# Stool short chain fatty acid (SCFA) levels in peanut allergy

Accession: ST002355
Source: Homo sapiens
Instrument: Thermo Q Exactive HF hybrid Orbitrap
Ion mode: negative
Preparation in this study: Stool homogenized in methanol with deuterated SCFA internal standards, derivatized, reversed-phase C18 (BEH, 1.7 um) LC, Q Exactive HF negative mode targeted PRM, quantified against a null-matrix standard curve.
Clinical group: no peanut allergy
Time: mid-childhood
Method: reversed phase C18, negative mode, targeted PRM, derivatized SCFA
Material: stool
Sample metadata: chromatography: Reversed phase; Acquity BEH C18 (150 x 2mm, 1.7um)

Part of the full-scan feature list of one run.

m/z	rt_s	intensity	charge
212.9827	257	1.4e4	-
186.0429	258	1.2e4	-
199.9208	258	1.7e4	-
274.9373	258	1.6e4	-
225.9555	258	1.5e4	-
265.0582	258	1.5e4	-
190.0810	258	1.3e4	-
283.1050	258	1.3e4	-
332.1116	258	1.1e4	-
268.8799	259	1.5e4	-
333.0957	259	1.5e4	-
167.8359	259	1.6e4	-
156.0293	259	1.2e4	-
151.9405	259	1.2e4	-
215.0419	260	1.7e4	-
183.9337	260	1.3e4	-
156.0770	260	1.3e4	-
188.0672	260	2.0e4	-
154.9228	260	1.6e4	-
156.0487	260	1.6e4	-
279.0738	260	1.3e4	-
283.0685	260	1.6e4	-
273.8774	260	1.5e4	-
199.0833	260	1.5e4	-
248.9000	260	1.4e4	-
215.0785	260	1.3e4	-
334.8808	261	1.6e4	-
159.9810	261	1.4e4	-
195.0018	261	1.9e4	-
266.8827	261	1.9e4	-
194.9268	261	1.6e4	-
216.9369	261	1.4e4	-
268.8799	261	1.4e4	-
182.9210	262	4.1e4	-
161.0555	262	1.9e4	-
233.1043	262	1.7e4	-
212.9827	262	1.7e4	-
190.9749	262	1.7e4	-
328.1167	262	1.7e4	-
322.8870	263	1.5e4	-
171.0768	263	1.4e4	-
183.0881	263	1.3e4	-
265.1056	263	1.3e4	-
156.0770	263	1.6e4	-
186.0436	263	1.4e4	-
238.9315	264	2.1e4	-
347.1112	264	1.6e4	-
313.1058	264	1.4e4	-
202.0466	264	1.4e4	-
190.0810	264	1.3e4	-
158.0562	264	3.6e4	-
161.0558	264	1.7e4	-
202.0830	264	1.6e4	-
279.0737	264	1.6e4	-
257.1157	264	1.5e4	-
163.0698	264	1.4e4	-
163.0272	264	1.8e4	-
199.0833	264	1.7e4	-
245.0680	264	1.5e4	-
231.0524	264	1.5e4	-
285.0842	264	1.3e4	-
212.0938	265	2.1e4	-
195.0599	265	1.7e4	-
226.9273	265	1.4e4	-
176.9597	265	1.4e4	-
309.8703	265	1.3e4	-
249.0741	265	2.1e4	-
291.1214	265	1.7e4	-
183.0882	265	1.4e4	-
161.0553	266	2.4e4	-
272.0902	266	1.7e4	-
270.1111	266	1.5e4	-
232.9265	266	1.5e4	-
188.0670	266	2.4e4	-
215.0419	266	1.8e4	-
310.0796	266	1.6e4	-
167.8359	266	1.6e4	-
182.9211	266	3.1e4	-
304.1165	267	1.8e4	-
158.0715	267	1.7e4	-
320.1002	267	1.8e4	-
156.0292	267	1.7e4	-
250.0445	267	1.4e4	-
178.9037	268	1.7e4	-
158.0561	268	3.9e4	-
214.0466	268	3.1e4	-
150.9460	268	2.1e4	-
212.9827	268	1.9e4	-
254.0783	268	1.6e4	-
310.1060	268	1.5e4	-
155.0089	268	2.6e4	-
282.1110	268	1.9e4	-
156.0769	268	1.9e4	-
270.0999	268	1.6e4	-
235.0947	268	2.2e4	-
265.1057	268	1.9e4	-
228.0523	268	1.9e4	-
209.0176	269	2.0e4	-
217.0496	269	1.5e4	-
275.9062	269	1.5e4	-
173.0228	269	1.5e4	-
286.0948	270	1.7e4	-
203.0683	270	2.2e4	-
228.0987	270	2.0e4	-
304.9090	270	1.7e4	-
158.0562	270	4.6e4	-
253.0579	270	3.6e4	-
173.0197	270	3.1e4	-
188.0670	270	2.9e4	-
187.0386	270	1.9e4	-
250.8842	270	1.8e4	-
284.0902	270	2.5e4	-
208.9336	270	2.4e4	-
302.0899	270	1.9e4	-
192.0601	271	1.9e4	-
358.1273	271	1.8e4	-
307.0798	271	1.7e4	-
161.0552	271	2.3e4	-
151.0697	271	2.1e4	-
171.0305	271	2.0e4	-
261.0994	271	1.8e4	-
310.1159	271	1.7e4	-
151.0140	271	4.6e4	-
188.0669	271	2.7e4	-
228.0987	271	2.1e4	-
235.0473	271	2.1e4	-
208.9339	272	2.2e4	-
255.1099	272	1.9e4	-
183.0769	272	1.7e4	-
353.8963	272	1.9e4	-
160.0144	272	2.8e4	-
158.0715	272	2.2e4	-
295.0796	272	2.1e4	-
183.0881	272	2.1e4	-
326.1010	272	2.0e4	-
298.0793	272	2.0e4	-
245.1156	272	1.9e4	-
285.0841	272	1.9e4	-
330.0959	272	1.8e4	-
271.1051	272	1.7e4	-
268.0689	273	3.1e4	-
202.0831	273	1.9e4	-
182.0928	273	1.9e4	-
204.0355	273	2.2e4	-
195.0599	273	2.1e4	-
227.0420	273	2.0e4	-
163.0697	273	1.7e4	-
238.0579	273	3.8e4	-
257.9582	273	2.2e4	-
249.0740	273	2.2e4	-
329.1006	273	2.1e4	-
324.0950	273	2.0e4	-
173.0228	273	1.8e4	-
175.0506	273	1.6e4	-
263.1038	274	2.3e4	-
201.0626	274	1.8e4	-
289.9368	274	1.8e4	-
226.0467	274	3.7e4	-
212.9827	274	2.0e4	-
237.9301	274	1.9e4	-
208.9336	274	1.9e4	-
264.8724	274	1.7e4	-
295.1050	274	1.6e4	-
246.8865	274	1.6e4	-
174.0513	274	3.1e4	-
226.0579	274	2.2e4	-
236.0676	274	2.1e4	-
282.1110	274	2.0e4	-
192.9319	274	1.8e4	-
171.0016	274	1.7e4	-
207.9183	275	2.1e4	-
188.0671	275	2.8e4	-
218.0568	275	2.3e4	-
151.0697	275	2.1e4	-
205.0362	275	2.1e4	-
322.1158	275	1.9e4	-
237.8880	275	1.8e4	-
271.0686	275	2.0e4	-
302.0897	275	2.0e4	-
158.0561	276	4.6e4	-
163.0271	276	2.3e4	-
236.1151	276	1.8e4	-
211.0469	276	4.3e4	-
280.0688	276	3.2e4	-
161.0558	276	3.1e4	-
218.0336	276	3.0e4	-
194.0759	276	2.9e4	-
318.0957	276	2.6e4	-
259.0838	276	2.5e4	-
218.0782	276	2.0e4	-
249.1105	276	2.0e4	-
293.1006	276	4.5e4	-
228.0624	276	3.8e4	-
169.0247	277	4.7e4	-
169.0723	277	4.6e4	-
294.0846	277	4.4e4	-
201.0413	277	3.9e4	-
243.0735	277	3.8e4	-
335.1112	277	3.5e4	-
210.0628	277	3.4e4	-
250.0581	277	3.2e4	-
193.0361	277	3.2e4	-
174.0513	277	2.7e4	-
347.1111	277	2.5e4	-
294.1210	277	2.4e4	-
231.0523	277	2.3e4	-
349.1268	277	2.1e4	-
326.1108	277	1.7e4	-
265.0943	277	4.6e4	-
176.0225	277	4.5e4	-
190.0384	277	4.5e4	-
279.0848	277	4.1e4	-
281.0892	277	3.8e4	-
222.0518	277	3.3e4	-
172.0720	277	3.0e4	-
284.1002	277	2.9e4	-
323.1110	277	2.8e4	-
170.0119	277	2.6e4	-
263.1038	277	2.6e4	-
172.0356	277	2.5e4	-
203.0337	277	2.3e4	-
329.1007	277	2.3e4	-
244.0944	277	2.2e4	-
228.0523	277	2.1e4	-
217.0496	277	2.0e4	-
306.0957	277	1.9e4	-
307.0798	277	1.9e4	-
262.0584	277	1.7e4	-
188.0669	277	3.6e4	-
223.0470	277	3.5e4	-
331.1162	277	3.3e4	-
257.9582	277	2.8e4	-
256.0688	277	2.8e4	-
204.0410	277	2.5e4	-
324.0950	277	2.5e4	-
215.0419	277	2.5e4	-
209.0176	277	2.4e4	-
310.1060	277	2.3e4	-
356.1116	277	2.2e4	-
330.0959	277	2.1e4	-
272.1155	277	2.1e4	-
171.0192	278	2.3e4	-
163.0697	278	2.0e4	-
258.0634	278	2.6e4	-
191.9457	278	2.0e4	-
310.0795	278	1.8e4	-
229.0577	279	4.3e4	-
212.9826	279	1.7e4	-
188.0667	279	2.5e4	-
304.9142	279	2.2e4	-
218.9455	279	2.1e4	-
228.0987	279	2.0e4	-
320.1001	280	2.5e4	-
298.1158	280	2.0e4	-
255.0735	280	4.8e4	-
280.1052	280	4.7e4	-
282.0845	280	4.4e4	-
246.0632	280	4.4e4	-
196.0358	280	4.2e4	-
229.0497	280	4.2e4	-
270.0846	280	2.8e4	-
181.0360	280	2.7e4	-
161.0552	280	2.6e4	-
208.0360	280	2.6e4	-
243.0886	280	2.5e4	-
322.1160	280	2.4e4	-
206.0758	280	2.3e4	-
188.0823	280	2.2e4	-
302.0897	280	2.1e4	-
228.0522	280	2.0e4	-
173.0228	280	2.0e4	-
226.0499	280	1.8e4	-
296.1001	280	3.8e4	-
304.1053	280	3.5e4	-
240.0625	280	3.3e4	-
242.0781	280	3.2e4	-
283.1052	280	3.2e4	-
273.0743	280	3.1e4	-
290.1009	280	2.8e4	-
277.0943	280	2.8e4	-
251.0898	280	2.8e4	-
188.0667	280	2.7e4	-
279.0736	280	2.7e4	-
312.0951	280	2.6e4	-
160.0144	280	2.6e4	-
281.1005	280	2.5e4	-
202.0831	280	2.4e4	-
236.0675	280	2.4e4	-
214.0388	280	2.4e4	-
260.0900	280	2.4e4	-
195.0018	280	2.1e4	-
231.0630	280	2.0e4	-
171.0516	280	2.0e4	-
292.0691	280	1.9e4	-
306.0957	280	1.8e4	-
217.9616	280	3.1e4	-
257.8192	280	2.8e4	-
195.0598	280	2.2e4	-
174.0247	281	2.7e4	-
171.0305	281	2.6e4	-
299.1005	281	2.0e4	-
158.0559	281	3.9e4	-
200.0228	281	3.5e4	-
192.0601	281	2.5e4	-
206.9723	281	2.0e4	-
326.1009	281	1.9e4	-
182.0928	281	1.8e4	-
216.0624	282	3.5e4	-
175.0272	282	2.9e4	-
170.0119	282	2.7e4	-
295.1050	282	2.6e4	-
255.1100	282	2.5e4	-
265.0582	282	2.5e4	-
197.9225	282	2.4e4	-
183.0768	282	2.1e4	-
235.0473	282	2.0e4	-
225.0991	282	4.3e4	-
151.0252	282	3.6e4	-
268.1053	282	3.5e4	-
238.0733	282	2.3e4	-
310.1060	282	2.2e4	-
203.0336	282	1.9e4	-
315.0852	282	1.8e4	-
283.0683	282	1.8e4	-
158.0561	282	4.0e4	-
163.0253	282	3.4e4	-
161.0555	282	2.9e4	-
172.0356	282	2.0e4	-
342.1321	282	1.9e4	-
170.9435	282	2.3e4	-
188.0668	283	2.6e4	-
348.1064	283	2.4e4	-
188.9122	283	4.5e4	-
195.0018	283	2.5e4	-
330.0959	283	2.2e4	-
215.8681	283	3.0e4	-
154.9273	283	1.8e4	-
216.8297	283	1.8e4	-
161.0552	284	2.7e4	-
202.0466	284	1.8e4	-
269.0893	284	4.5e4	-
163.0271	284	2.1e4	-
229.9157	284	1.8e4	-
332.1115	285	3.0e4	-
257.8192	285	2.5e4	-
294.1210	285	2.4e4	-
217.0495	285	1.9e4	-
158.0560	285	3.8e4	-
236.9287	285	3.4e4	-
228.0522	285	2.3e4	-
199.9808	285	2.2e4	-
239.1050	285	1.9e4	-
171.0192	285	1.7e4	-
199.0468	286	2.7e4	-
206.9723	286	2.0e4	-
205.8667	286	2.0e4	-
188.0671	287	3.1e4	-
352.8538	287	2.1e4	-
202.0831	287	2.1e4	-
205.0840	287	2.0e4	-
200.9648	287	4.4e4	-
236.9292	287	3.8e4	-
162.0494	287	2.7e4	-
226.0579	287	2.5e4	-
288.0742	287	2.4e4	-
288.1216	287	2.1e4	-
326.1110	287	2.0e4	-
182.0928	287	1.8e4	-
196.0834	287	1.7e4	-
165.0490	287	4.1e4	-
344.1114	287	2.8e4	-
198.9967	287	2.7e4	-
162.8926	287	2.0e4	-
235.9443	287	1.9e4	-
161.0553	288	3.5e4	-
310.1160	288	2.8e4	-
151.0697	288	2.3e4	-
324.0950	288	2.0e4	-
163.0697	288	2.2e4	-
173.0228	288	2.0e4	-
241.0578	288	4.5e4	-
249.0740	288	3.1e4	-
205.0362	288	1.9e4	-
299.1003	288	1.9e4	-
291.0849	289	4.3e4	-
240.0737	289	4.2e4	-
317.1005	289	4.1e4	-
162.0413	289	4.0e4	-
272.0792	289	4.0e4	-
220.0725	289	3.7e4	-
316.1164	289	3.4e4	-
230.0781	289	3.4e4	-
346.1271	289	2.7e4	-
261.0994	289	2.6e4	-
277.0943	289	2.5e4	-
217.0495	289	2.5e4	-
322.1159	289	2.5e4	-
238.0733	289	2.4e4	-
279.0736	289	2.3e4	-
255.1099	289	2.3e4	-
